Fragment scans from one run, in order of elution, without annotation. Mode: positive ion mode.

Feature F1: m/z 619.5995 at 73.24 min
mz,intensity
135.064,7
137.132,7
141.130,4
149.066,7
151.133,6
155.139,6
163.124,4
165.098,5
179.209,5
191.187,5
193.129,6
205.177,8
219.171,7
233.202,6
247.259,7
261.253,6
281.338,8
289.247,7
297.249,6
307.343,5
319.258,5
335.399,6
337.182,7
345.340,47
363.348,100
373.356,29
391.395,44
601.461,6

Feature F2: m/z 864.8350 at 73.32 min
mz,intensity
184.028,3
481.309,3
486.541,3
536.760,4
537.720,7
540.725,8
551.458,22
552.265,4
563.634,29
564.636,9
565.549,100
577.579,66
579.677,20
589.642,3
590.649,6
591.619,85
593.689,9
605.627,19
606.734,4
619.707,3
681.737,3
733.570,11
749.598,5
782.756,3
804.770,3
805.595,3
846.776,12
847.821,37

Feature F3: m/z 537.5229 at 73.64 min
mz,intensity
113.123,9
123.119,4
127.127,15
137.144,3
141.127,15
151.169,4
155.136,18
169.193,17
179.179,5
211.236,3
221.074,4
225.206,52
239.246,17
263.270,23
281.237,100
282.124,17
283.170,5
297.254,26
299.230,6
309.255,6
356.029,4
481.380,4
504.164,28
505.279,5
519.581,36
520.267,68
521.168,29
528.636,6

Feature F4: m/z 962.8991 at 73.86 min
mz,intensity
549.521,6
551.546,18
577.554,76
579.554,18
605.576,6
635.632,5
661.673,27
663.695,70
689.692,100
690.527,2
717.718,6
945.931,14

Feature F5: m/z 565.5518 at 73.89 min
mz,intensity
113.131,13
123.097,10
127.170,17
139.099,6
141.108,13
151.168,6
155.110,22
169.142,32
179.137,8
197.228,28
239.169,21
253.257,46
257.267,7
263.327,26
267.318,8
281.305,60
285.239,7
291.342,28
297.354,34
299.089,6
308.716,11
309.371,100
325.340,25
341.370,7
509.293,5
547.481,16
548.388,13
557.067,7

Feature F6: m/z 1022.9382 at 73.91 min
mz,intensity
611.733,3
625.583,3
639.494,3
647.763,5
654.252,7
665.746,3
673.812,4
675.735,12
676.819,11
677.918,3
701.779,5
710.865,3
721.770,7
725.983,3
735.657,2
738.691,4
741.539,7
768.797,2
886.960,3
899.833,2
937.817,7
987.914,6
1006.001,100

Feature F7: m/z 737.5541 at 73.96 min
mz,intensity
173.088,12
184.092,20
203.029,9
263.214,100
295.240,11
301.279,13
369.310,13
376.295,9
425.437,26
455.415,18
465.485,8
471.276,9
475.295,27
495.483,11
519.497,13
591.713,15
595.579,14
601.629,22
602.609,8
645.644,10
663.534,59
664.578,18
679.581,10
681.582,12
709.704,9
719.817,43
720.612,9
721.443,10

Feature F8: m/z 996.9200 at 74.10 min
mz,intensity
311.066,5
387.213,4
457.436,4
547.110,5
561.575,4
601.715,6
611.556,5
626.616,6
627.570,6
629.635,5
633.812,4
647.695,9
650.581,43
651.754,28
669.839,5
689.683,5
697.596,10
711.833,7
712.708,16
741.608,5
898.925,10
911.693,4
921.357,4
961.238,5
978.890,23
979.945,79
980.946,8
996.914,100

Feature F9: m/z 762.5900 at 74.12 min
mz,intensity
184.015,100
185.004,30
186.054,12
378.232,5
577.605,12
621.592,3
719.543,2

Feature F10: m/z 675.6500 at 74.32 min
mz,intensity
149.187,4
165.156,6
184.000,13
205.230,3
207.247,4
220.114,3
233.235,4
234.289,4
247.290,5
248.273,4
262.215,6
275.263,5
279.270,4
289.295,3
294.302,4
307.325,8
345.360,3
364.438,7
365.376,4
373.404,38
374.402,34
375.368,41
392.485,100
393.429,60
401.402,7
420.437,3
657.595,3
658.613,3

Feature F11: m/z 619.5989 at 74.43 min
mz,intensity
135.100,17
137.115,10
141.172,22
163.171,11
165.159,12
177.216,13
179.144,20
191.172,13
197.194,24
205.239,14
233.262,15
247.272,13
261.253,12
267.287,14
279.349,18
281.237,19
309.345,14
335.291,26
337.369,27
345.424,100
353.344,11
563.556,12
572.127,16
577.553,22
601.693,41
602.618,37
603.408,18
610.932,15

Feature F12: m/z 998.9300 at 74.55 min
mz,intensity
289.280,9
345.376,8
351.305,10
352.219,9
537.689,7
561.615,8
598.817,6
601.619,8
607.769,8
647.716,15
649.781,6
656.861,8
670.148,12
671.663,12
700.822,8
716.753,6
725.617,13
743.835,6
867.808,11
882.647,14
890.713,10
913.932,28
928.877,9
931.579,21
952.557,7
963.255,11
981.074,28
982.075,100

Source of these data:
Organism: Homo sapiens
Mass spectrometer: LTQ Orbitrap Velos
Preparation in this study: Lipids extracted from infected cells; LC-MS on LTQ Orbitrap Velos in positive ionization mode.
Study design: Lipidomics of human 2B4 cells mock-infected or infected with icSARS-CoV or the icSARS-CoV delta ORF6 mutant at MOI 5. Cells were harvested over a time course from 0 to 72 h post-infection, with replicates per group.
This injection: dose: MOI 5; time: 48 h post-infection; treatment: icSARS-CoV infection; strain: 2B4; material: cells; method: lipidomics, positive ionization, LTQ Orbitrap Velos
Study: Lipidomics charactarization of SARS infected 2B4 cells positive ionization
